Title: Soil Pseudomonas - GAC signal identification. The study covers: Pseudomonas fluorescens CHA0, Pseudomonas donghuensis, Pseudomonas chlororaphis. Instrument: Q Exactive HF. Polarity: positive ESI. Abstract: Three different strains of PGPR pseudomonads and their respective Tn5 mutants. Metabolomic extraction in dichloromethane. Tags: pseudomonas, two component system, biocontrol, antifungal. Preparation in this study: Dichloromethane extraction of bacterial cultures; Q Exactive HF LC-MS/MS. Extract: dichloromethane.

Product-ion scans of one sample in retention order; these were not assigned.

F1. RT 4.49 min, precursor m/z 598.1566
225.0656 = 100, 229.0606 = 37, 374.0981 = 30
207.0551 = 29, 201.0654 = 8, 344.0865 = 6
188.0342 = 6, 328.0911 = 5, 179.0600 = 4
275.0660 = 4, 225.0398 = 3, 199.0500 = 3
100.0397 = 3, 126.0545 = 3, 154.1226 = 2
573.4152 = 2, 483.5109 = 2, 61.9992 = 2

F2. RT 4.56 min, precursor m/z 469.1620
239.0811 = 100, 240.0887 = 17, 223.0498 = 13
251.0812 = 9, 241.0952 = 8, 169.0638 = 8
252.0890 = 7, 254.1035 = 7, 249.0659 = 6
245.1625 = 5, 303.3438 = 5, 54.0499 = 5

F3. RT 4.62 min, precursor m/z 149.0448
91.0579 = 100, 149.0449 = 57, 93.0370 = 51
73.0471 = 51, 121.0284 = 48, 75.0266 = 25
65.0392 = 25, 56.9652 = 17, 93.0702 = 16
59.0599 = 12

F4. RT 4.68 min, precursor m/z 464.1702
179.0853 = 100, 188.0341 = 53, 206.0445 = 27
193.1013 = 15, 178.0495 = 13, 239.1061 = 8
225.0348 = 7, 222.0390 = 6, 155.0856 = 6
207.0516 = 6, 333.2028 = 6, 311.2058 = 5
373.0497 = 5, 204.0276 = 5, 86.1097 = 4

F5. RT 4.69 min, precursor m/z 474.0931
269.0555 = 100, 456.0820 = 76, 251.0448 = 32
218.9544 = 18, 188.0340 = 18, 218.0448 = 17
241.0609 = 17, 200.0347 = 16, 438.0696 = 8
206.0441 = 6, 303.3324 = 6, 239.0802 = 6
240.0858 = 5, 269.0881 = 5, 263.0447 = 4
275.0445 = 4, 80.9527 = 3, 60.9215 = 3
176.0087 = 3

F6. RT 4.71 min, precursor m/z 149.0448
91.0578 = 100, 149.0443 = 65, 93.0368 = 55
73.0472 = 54, 121.0283 = 51, 65.0394 = 25
75.0263 = 24, 121.0381 = 15, 89.0425 = 12

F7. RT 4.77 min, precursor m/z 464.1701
179.0854 = 100, 188.0342 = 50, 206.0450 = 20
193.0997 = 12, 178.0497 = 9, 239.1058 = 8
155.0846 = 5, 190.0500 = 5, 272.0183 = 4
150.0204 = 4, 167.9651 = 3

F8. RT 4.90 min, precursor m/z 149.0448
91.0577 = 100, 121.0282 = 47, 149.0448 = 46
93.0367 = 44, 73.0471 = 40, 75.0265 = 22
65.0393 = 14, 121.0382 = 14

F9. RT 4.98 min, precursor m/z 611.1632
226.0725 = 100, 208.0626 = 83, 225.0656 = 73
259.0711 = 47, 212.0581 = 25, 207.0549 = 22
184.0631 = 20, 180.0674 = 17, 201.0655 = 14
231.0753 = 12, 229.0596 = 11, 242.0695 = 9
260.0749 = 8, 188.0336 = 8, 611.1652 = 6
241.0593 = 5, 156.0677 = 5, 90.9856 = 4
183.0546 = 4, 214.0739 = 4, 126.0557 = 4
122.9066 = 4, 73.0527 = 4, 106.9410 = 4
358.0991 = 4, 196.0624 = 4, 510.9355 = 3

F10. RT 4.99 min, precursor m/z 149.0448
91.0578 = 100, 121.0285 = 66, 149.0447 = 54
93.0367 = 52, 73.0472 = 50, 75.0265 = 35
65.0390 = 17, 59.0062 = 13, 71.1008 = 13
56.0608 = 11

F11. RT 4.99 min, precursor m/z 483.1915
241.0606 = 100, 223.0499 = 56, 249.0653 = 41
267.0762 = 23, 221.2227 = 14, 447.1680 = 12
363.1095 = 9, 465.1798 = 8, 421.1872 = 7
321.1374 = 7, 237.0659 = 7, 305.1055 = 7
131.0491 = 6, 303.3309 = 6, 292.8515 = 6
464.0514 = 6, 221.1297 = 5

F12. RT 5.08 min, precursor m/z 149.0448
91.0580 = 100, 149.0446 = 61, 121.0292 = 57
93.0368 = 47, 73.0472 = 43, 65.0392 = 26
75.0267 = 24, 93.0705 = 16, 121.0381 = 15
107.0868 = 12, 84.8759 = 11

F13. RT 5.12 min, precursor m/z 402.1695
195.1167 = 100, 188.0341 = 55, 206.0448 = 31
190.0492 = 29, 180.0916 = 26, 165.0693 = 17
221.1740 = 15, 189.0408 = 14, 207.0514 = 14
153.0699 = 12, 74.0970 = 11, 167.0851 = 9
208.0601 = 8, 303.3284 = 7, 112.0012 = 7
77.9025 = 6, 177.0413 = 6, 180.0764 = 6
59.0113 = 5

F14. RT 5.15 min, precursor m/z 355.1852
311.1953 = 100, 91.0577 = 30, 285.0095 = 15
73.0473 = 13, 355.1892 = 7, 74.0342 = 6
269.1851 = 6, 225.0620 = 5, 89.8892 = 5
71.9691 = 5

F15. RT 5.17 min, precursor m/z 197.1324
155.0854 = 100, 141.0697 = 98, 197.1312 = 96
169.1010 = 79, 67.0548 = 34, 81.0704 = 32
156.0932 = 27, 72.0813 = 26, 129.0699 = 21
168.0931 = 21, 143.0854 = 21, 69.0704 = 19
70.0657 = 15, 91.0546 = 14, 117.0700 = 13
55.0549 = 10, 153.0695 = 9, 169.1333 = 9
131.0854 = 7, 98.0604 = 7, 167.0853 = 6
115.0546 = 6, 182.1093 = 6, 124.1124 = 5
154.0779 = 5, 109.1015 = 5, 79.0546 = 4
128.0620 = 4

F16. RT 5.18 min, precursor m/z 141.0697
141.0697 = 100, 115.0543 = 12, 70.0657 = 11
118.9671 = 10, 116.9724 = 9, 113.9638 = 8
97.9825 = 4

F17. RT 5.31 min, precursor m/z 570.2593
249.0655 = 100, 479.1595 = 70, 461.1485 = 44
267.0760 = 40, 74.0969 = 22, 443.1387 = 21
377.0906 = 19, 497.1699 = 14, 453.1766 = 13
223.0864 = 12, 417.1579 = 10, 425.1257 = 9
415.1420 = 8, 155.0850 = 6, 213.0905 = 6
262.0723 = 6, 209.0675 = 6, 351.1122 = 6
229.0851 = 6, 435.1664 = 5, 196.0628 = 5
249.0948 = 5, 181.0761 = 5, 263.0817 = 5
171.0791 = 4, 199.0746 = 4, 208.0615 = 4
225.0653 = 4

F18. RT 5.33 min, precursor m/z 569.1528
208.0627 = 100, 226.0726 = 72, 212.0577 = 47
225.0655 = 29, 180.0679 = 28, 188.0340 = 28
184.0629 = 26, 156.0681 = 9, 207.0550 = 8
183.0549 = 8, 569.1537 = 7, 284.0797 = 7
344.0859 = 5, 178.0495 = 5, 189.0379 = 4
219.7962 = 4, 265.0843 = 3, 179.0604 = 3
259.0700 = 3, 206.0449 = 2, 196.0630 = 2
284.1134 = 1, 195.0552 = 1, 201.0661 = 1
128.0337 = 1, 52.0144 = 1, 229.0619 = 1
266.0693 = 1

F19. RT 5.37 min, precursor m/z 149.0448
91.0578 = 100, 121.0284 = 77, 149.0447 = 63
73.0473 = 50, 93.0366 = 48, 75.0264 = 39
65.0391 = 21, 91.0424 = 19, 121.0382 = 18
77.9172 = 15, 91.0484 = 15, 64.9635 = 14

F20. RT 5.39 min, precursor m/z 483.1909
241.0603 = 100, 249.0656 = 44, 223.0499 = 42
267.0760 = 18, 225.0659 = 11, 429.1198 = 8
465.1844 = 7, 277.0950 = 7, 235.0488 = 7
447.1665 = 7, 295.0706 = 6, 335.1159 = 5
355.1205 = 4, 358.1082 = 4, 221.0711 = 4
141.0698 = 4, 363.1107 = 4, 419.1731 = 4
193.0759 = 3, 373.1331 = 3, 295.1050 = 3
197.0697 = 3, 401.1249 = 3, 129.0698 = 3
157.0645 = 3, 387.1104 = 3, 379.1072 = 3
265.0626 = 3

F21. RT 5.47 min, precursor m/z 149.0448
91.0579 = 100, 121.0285 = 66, 149.0446 = 43
93.0363 = 43, 73.0471 = 38, 65.0391 = 17
75.0264 = 14, 121.0378 = 13, 55.9662 = 11
77.9953 = 11, 78.9182 = 10

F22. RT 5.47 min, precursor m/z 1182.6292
1118.6310 = 100, 1005.5480 = 22, 589.3561 = 21
1182.6307 = 19, 872.5039 = 6, 407.2476 = 5
536.2673 = 5, 1100.6023 = 5, 461.2359 = 4
987.5284 = 4, 593.2947 = 4, 706.3724 = 3
990.4957 = 3, 328.1470 = 3, 492.3018 = 3
231.0642 = 3, 95.9186 = 2

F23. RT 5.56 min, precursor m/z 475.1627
457.1511 = 100, 413.1622 = 85, 457.2487 = 79
458.2564 = 72, 404.1728 = 67, 401.1856 = 53
439.1411 = 39, 329.0935 = 36, 400.1775 = 35
219.1271 = 29, 333.0864 = 27, 213.0654 = 27
387.1704 = 19, 107.0606 = 19, 303.3192 = 17
219.1526 = 15, 405.1815 = 14, 214.0736 = 12
391.1626 = 12, 57.0705 = 10, 321.0878 = 9
439.2396 = 9, 268.1204 = 9, 230.2046 = 8
58.0132 = 8, 167.8107 = 7, 94.0220 = 7

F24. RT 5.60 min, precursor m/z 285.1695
171.0138 = 100, 155.0189 = 19, 237.0971 = 18
153.0033 = 8, 221.1026 = 5, 156.9983 = 1
194.0301 = 1, 137.0089 = 1, 219.0859 = 1

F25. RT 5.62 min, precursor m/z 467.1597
249.0654 = 100, 267.0759 = 52, 413.1277 = 11
357.1382 = 8, 251.0808 = 8, 363.1119 = 8
193.0756 = 7, 421.1932 = 6, 431.1324 = 6
181.0643 = 5, 221.0709 = 5, 398.1032 = 5
385.1327 = 4, 449.1839 = 4, 250.0719 = 4
223.0857 = 3, 237.0664 = 3, 342.1148 = 3
207.0919 = 3, 336.1264 = 3, 129.0696 = 3
365.1281 = 2, 403.1410 = 2, 377.1271 = 2
335.1183 = 2, 263.0811 = 2, 55.0183 = 2
204.0932 = 2

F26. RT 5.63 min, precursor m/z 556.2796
249.0656 = 100, 267.0760 = 63, 520.2286 = 39
74.0969 = 32, 447.1684 = 30, 363.1127 = 24
538.2405 = 15, 492.2352 = 12, 429.1585 = 9
251.0810 = 8, 197.0953 = 8, 465.1760 = 8
269.0915 = 7, 263.0817 = 6, 86.0967 = 5
223.0874 = 5, 303.3269 = 4, 89.0602 = 4
488.2012 = 4, 69.0135 = 4, 408.8113 = 4
197.7622 = 3, 57.0705 = 3, 133.0851 = 3

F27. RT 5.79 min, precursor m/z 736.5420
74.0969 = 100, 57.0705 = 13, 495.2665 = 12
439.2043 = 6, 219.1479 = 5, 383.1406 = 5
551.3263 = 4, 607.3866 = 4, 327.0767 = 2
303.3356 = 2, 623.3366 = 1, 698.5294 = 1
714.0320 = 1, 489.0585 = 1, 131.9203 = 1
513.3694 = 1

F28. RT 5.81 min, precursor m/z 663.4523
495.2646 = 100, 439.2024 = 68, 383.1399 = 53
327.0775 = 43, 551.3275 = 31, 57.0705 = 25
607.3908 = 8, 55.0282 = 4, 251.0459 = 4
495.1789 = 4, 55.0309 = 2, 163.1900 = 2
298.7610 = 2, 61.9464 = 2, 64.8877 = 2

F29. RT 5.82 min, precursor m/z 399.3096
399.3076 = 100, 69.0704 = 42, 83.0859 = 38
95.0858 = 37, 81.0703 = 35, 339.2889 = 33
97.1015 = 26, 121.1012 = 23, 135.1167 = 21
117.0547 = 21, 109.1012 = 20, 57.0705 = 20
55.0549 = 19, 265.2519 = 18, 57.0341 = 18
67.0548 = 18, 107.0857 = 12, 71.0861 = 12
93.0703 = 11, 149.1321 = 11, 111.1168 = 10
74.0969 = 10, 247.2416 = 9, 123.1168 = 8
61.0290 = 7, 85.1018 = 7, 97.0649 = 6
363.1138 = 6

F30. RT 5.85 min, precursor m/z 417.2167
417.2165 = 100, 360.1465 = 23, 361.1539 = 22
305.0919 = 14, 400.2134 = 13, 57.0705 = 10
402.1931 = 10, 343.1443 = 8, 399.2036 = 5
304.0829 = 3, 287.0812 = 2, 213.0653 = 2
207.0783 = 2, 227.0815 = 2, 191.1419 = 2
375.1713 = 1, 188.0766 = 1, 187.0730 = 1
345.1256 = 1, 209.8003 = 1, 61.9529 = 1
189.1862 = 1, 124.0274 = 1, 104.0379 = 1
67.9828 = 1

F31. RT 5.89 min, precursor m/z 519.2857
212.0577 = 100, 213.0664 = 12, 211.0498 = 11
183.0556 = 8, 389.1834 = 4, 57.0704 = 4
303.3187 = 4, 212.0343 = 4, 304.0848 = 4
184.0628 = 4, 501.2673 = 4, 407.1845 = 3
211.1344 = 3, 514.8906 = 3, 263.7402 = 2
114.9030 = 2, 494.8546 = 2

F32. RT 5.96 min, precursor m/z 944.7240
495.2650 = 100, 439.2026 = 70, 551.3276 = 51
383.1400 = 48, 607.3904 = 26, 327.0776 = 25
663.4530 = 5, 251.0470 = 2, 147.1166 = 1
307.1086 = 1

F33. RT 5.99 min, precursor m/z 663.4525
495.2650 = 100, 439.2026 = 71, 383.1401 = 56
327.0775 = 45, 551.3278 = 33, 57.0705 = 27
607.3909 = 8, 55.0279 = 4, 251.0464 = 3
147.1166 = 3, 307.1087 = 2, 55.0312 = 1

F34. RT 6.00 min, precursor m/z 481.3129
481.3128 = 100, 421.2916 = 85, 249.0653 = 26
267.0760 = 17, 365.2654 = 11, 417.1579 = 4
218.7594 = 4, 155.0854 = 4, 435.1679 = 3
316.3200 = 3, 265.0595 = 3, 308.1865 = 3
303.3391 = 3

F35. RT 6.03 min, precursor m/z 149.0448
121.0281 = 100, 91.0574 = 88, 149.0448 = 67
73.0471 = 58, 107.0854 = 31

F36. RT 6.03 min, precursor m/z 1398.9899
495.2646 = 100, 439.2029 = 51, 496.2673 = 47
607.3915 = 47, 551.3275 = 37, 663.4514 = 34
383.1393 = 32, 608.3934 = 31, 664.4570 = 29
552.3304 = 25, 440.2049 = 18, 327.0788 = 15
384.1428 = 13, 344.3863 = 6, 342.9065 = 6
372.3170 = 6, 101.8589 = 5, 286.1170 = 5
99.0300 = 5

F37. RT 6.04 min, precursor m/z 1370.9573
495.2651 = 100, 439.2027 = 54, 551.3275 = 50
607.3905 = 46, 663.4529 = 30, 383.1403 = 29
327.0775 = 11, 303.3150 = 1

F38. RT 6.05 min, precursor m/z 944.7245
495.2649 = 100, 439.2025 = 61, 551.3277 = 48
383.1399 = 45, 607.3901 = 29, 327.0771 = 26
663.4476 = 5, 222.2674 = 3, 251.0483 = 2
307.1089 = 2, 495.3289 = 2, 383.0823 = 2
285.7837 = 1, 383.1858 = 1, 464.4521 = 1
180.7874 = 1, 82.0838 = 1

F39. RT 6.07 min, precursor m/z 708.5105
495.2650 = 100, 439.2025 = 58, 551.3274 = 55
383.1399 = 39, 607.3900 = 32, 74.0969 = 21
327.0774 = 20, 57.0705 = 18, 663.4530 = 7
55.0278 = 4, 251.0462 = 2, 55.0312 = 1
309.2787 = 1, 307.1090 = 1, 147.1162 = 1

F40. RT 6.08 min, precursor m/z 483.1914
249.0652 = 100, 267.0760 = 58, 363.1109 = 19
447.1682 = 12, 251.0792 = 8, 197.0955 = 6
429.1552 = 5, 193.0765 = 5, 225.0632 = 5
269.0902 = 5, 419.1746 = 5, 268.0786 = 4
223.0860 = 3, 221.0704 = 3, 381.1211 = 3
179.0845 = 3, 169.1011 = 3, 74.0965 = 3
263.0803 = 2, 225.2167 = 2, 174.9506 = 2

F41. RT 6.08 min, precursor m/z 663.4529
495.2646 = 100, 439.2023 = 69, 383.1397 = 53
327.0773 = 43, 551.3273 = 36, 57.0705 = 26
607.3903 = 7, 55.0280 = 4, 251.0463 = 4
147.1165 = 2, 307.1086 = 2

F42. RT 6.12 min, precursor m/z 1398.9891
495.2650 = 100, 439.2026 = 64, 496.2685 = 50
551.3293 = 46, 607.3928 = 45, 608.3924 = 38
383.1401 = 36, 552.3301 = 30, 663.4526 = 27
664.4594 = 24, 440.2080 = 23, 327.0764 = 14
384.1418 = 10, 221.8407 = 9, 303.3160 = 3
284.1841 = 3

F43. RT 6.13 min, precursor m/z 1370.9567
495.2648 = 100, 439.2022 = 59, 551.3271 = 57
607.3898 = 54, 663.4523 = 34, 383.1399 = 31
327.0775 = 11, 218.9246 = 4, 363.1701 = 1
307.1086 = 1, 251.0454 = 1

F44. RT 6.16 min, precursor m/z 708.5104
495.2649 = 100, 439.2025 = 61, 551.3275 = 53
383.1399 = 41, 607.3900 = 33, 327.0775 = 21
57.0705 = 16, 663.4526 = 7, 55.0278 = 3
251.0462 = 2, 55.0312 = 2, 307.1074 = 1

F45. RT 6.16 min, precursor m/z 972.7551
495.2650 = 100, 439.2026 = 62, 551.3276 = 51
383.1401 = 45, 607.3902 = 26, 327.0776 = 24
663.4534 = 5, 251.0462 = 2, 307.1082 = 1

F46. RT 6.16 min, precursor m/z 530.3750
74.0969 = 100, 401.2230 = 29, 57.0705 = 10
345.1601 = 10, 457.2860 = 7, 289.0981 = 4

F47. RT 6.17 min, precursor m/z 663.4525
495.2648 = 100, 439.2025 = 64, 383.1399 = 49
327.0774 = 38, 551.3275 = 38, 57.0705 = 23
607.3901 = 8, 55.0281 = 4, 251.0461 = 3
147.1165 = 2, 307.1086 = 2

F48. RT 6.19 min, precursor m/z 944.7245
495.2654 = 100, 551.3277 = 64, 439.2032 = 55
383.1403 = 39, 607.3895 = 34, 327.0770 = 15
663.4492 = 9, 225.0718 = 8, 386.7690 = 5
623.6132 = 4, 532.2830 = 4, 365.9159 = 4
174.9356 = 4, 383.4693 = 4

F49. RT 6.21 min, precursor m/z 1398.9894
495.2657 = 100, 439.2026 = 52, 496.2694 = 50
551.3272 = 47, 607.3915 = 43, 383.1400 = 37
608.3943 = 34, 664.4566 = 27, 552.3307 = 26
663.4530 = 26, 440.2054 = 25, 327.0779 = 13
384.1450 = 10, 222.0347 = 6, 222.0584 = 5
1170.3728 = 3, 477.0780 = 3, 145.1145 = 3

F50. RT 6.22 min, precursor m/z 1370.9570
495.2652 = 100, 551.3273 = 53, 439.2026 = 52
607.3903 = 48, 663.4527 = 33, 383.1400 = 25
327.0778 = 11, 303.3297 = 1, 496.2675 = 1

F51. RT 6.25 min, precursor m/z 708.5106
495.2651 = 100, 439.2026 = 61, 551.3277 = 48
383.1398 = 40, 607.3909 = 28, 327.0778 = 22
57.0705 = 16, 663.4528 = 6, 55.0279 = 4
303.3286 = 2, 251.0459 = 2, 307.1097 = 2
147.1162 = 1
